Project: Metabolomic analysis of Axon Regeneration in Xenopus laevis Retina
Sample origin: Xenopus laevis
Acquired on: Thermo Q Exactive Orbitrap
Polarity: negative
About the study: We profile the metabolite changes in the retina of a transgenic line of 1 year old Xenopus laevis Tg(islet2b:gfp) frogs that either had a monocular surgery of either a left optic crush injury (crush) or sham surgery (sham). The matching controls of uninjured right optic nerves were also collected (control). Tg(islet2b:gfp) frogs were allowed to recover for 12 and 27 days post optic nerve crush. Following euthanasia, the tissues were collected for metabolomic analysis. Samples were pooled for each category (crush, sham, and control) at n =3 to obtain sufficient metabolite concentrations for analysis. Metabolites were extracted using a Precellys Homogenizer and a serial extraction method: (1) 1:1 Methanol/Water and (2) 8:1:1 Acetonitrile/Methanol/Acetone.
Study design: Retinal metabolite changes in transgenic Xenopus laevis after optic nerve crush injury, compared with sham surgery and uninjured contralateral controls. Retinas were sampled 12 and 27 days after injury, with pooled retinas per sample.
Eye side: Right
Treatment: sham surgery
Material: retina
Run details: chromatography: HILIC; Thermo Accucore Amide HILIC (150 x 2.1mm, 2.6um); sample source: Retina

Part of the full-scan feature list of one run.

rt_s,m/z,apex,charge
83,205.839,1.5e5,1
83,212.884,1.5e5,-
83,129.975,1.5e5,-
83,164.835,1.1e5,-
83,185.865,1.0e5,-
83,186.897,9.9e4,1
83,157.872,9.4e4,-
83,198.808,9.4e4,1
83,226.824,9.1e4,1
83,196.811,7.2e4,-
83,240.902,6.1e4,-
83,119.946,5.9e4,-
83,159.878,5.9e4,-
83,245.895,5.9e4,-
83,113.988,5.8e4,-
83,190.928,5.8e4,-
83,180.972,5.7e4,-
83,178.880,5.4e4,-
83,224.909,5.3e4,-
83,186.001,5.3e4,-
83,141.867,5.3e4,-
83,209.833,5.1e4,-
83,231.943,4.7e4,-
83,207.918,4.4e4,-
83,114.016,4.4e4,-
83,249.849,4.2e4,-
83,137.008,4.0e4,-
83,161.875,3.6e4,-
83,168.886,3.5e4,-
83,248.960,3.3e4,-
83,251.846,2.9e4,-
83,143.864,2.9e4,-
83,197.803,2.7e4,-
83,257.819,2.5e4,-
83,213.916,2.4e4,-
83,180.878,2.3e4,-
83,139.001,2.3e4,-
83,162.939,2.1e4,-
83,121.943,2.1e4,-
83,255.822,2.1e4,-
83,195.905,2.0e4,-
83,178.977,2.0e4,-
83,242.899,1.8e4,-
83,122.893,1.8e4,-
83,189.931,1.7e4,-
83,180.899,1.7e4,-
83,215.877,1.6e4,-
83,186.864,1.4e4,-
83,292.897,1.4e4,-
83,242.896,1.3e4,-
83,199.886,1.2e4,-
83,316.921,1.2e4,-
83,148.006,1.2e4,-
83,114.989,1.2e4,-
83,206.921,1.2e4,-
83,232.858,1.1e4,-
83,159.886,1.1e4,-
83,275.906,1.1e4,-
83,258.916,1.1e4,-
83,179.841,1.0e4,-
83,218.881,9.6e3,-
83,325.185,9.6e3,-
83,178.833,9.6e3,-
83,209.949,9.0e3,-
83,111.019,9.0e3,-
83,265.951,8.8e3,-
83,223.912,8.7e3,-
83,163.846,8.2e3,-
83,177.844,8.1e3,-
83,203.844,7.9e3,-
83,259.816,7.8e3,-
83,247.892,7.6e3,-
83,161.849,7.6e3,-
83,125.899,7.3e3,-
83,170.944,6.9e3,-
83,149.912,6.9e3,-
83,211.831,5.9e3,-
83,179.902,5.8e3,-
83,103.919,5.6e3,-
88,197.889,1.4e4,-
90,107.993,2.5e5,-
90,146.965,1.8e5,-
90,158.990,1.7e5,-
90,80.974,1.2e5,-
90,129.975,7.8e4,-
90,212.884,7.6e4,-
90,92.006,7.5e4,-
90,82.971,4.4e4,-
90,185.865,4.4e4,-
90,186.897,3.8e4,-
90,186.001,3.4e4,-
90,178.880,3.1e4,-
90,197.963,2.2e4,-
90,207.918,2.1e4,-
90,137.008,2.1e4,-
90,231.943,2.0e4,-
90,102.956,1.8e4,-
90,292.897,6.8e3,-
90,121.943,6.4e3,-
90,265.951,6.2e3,-
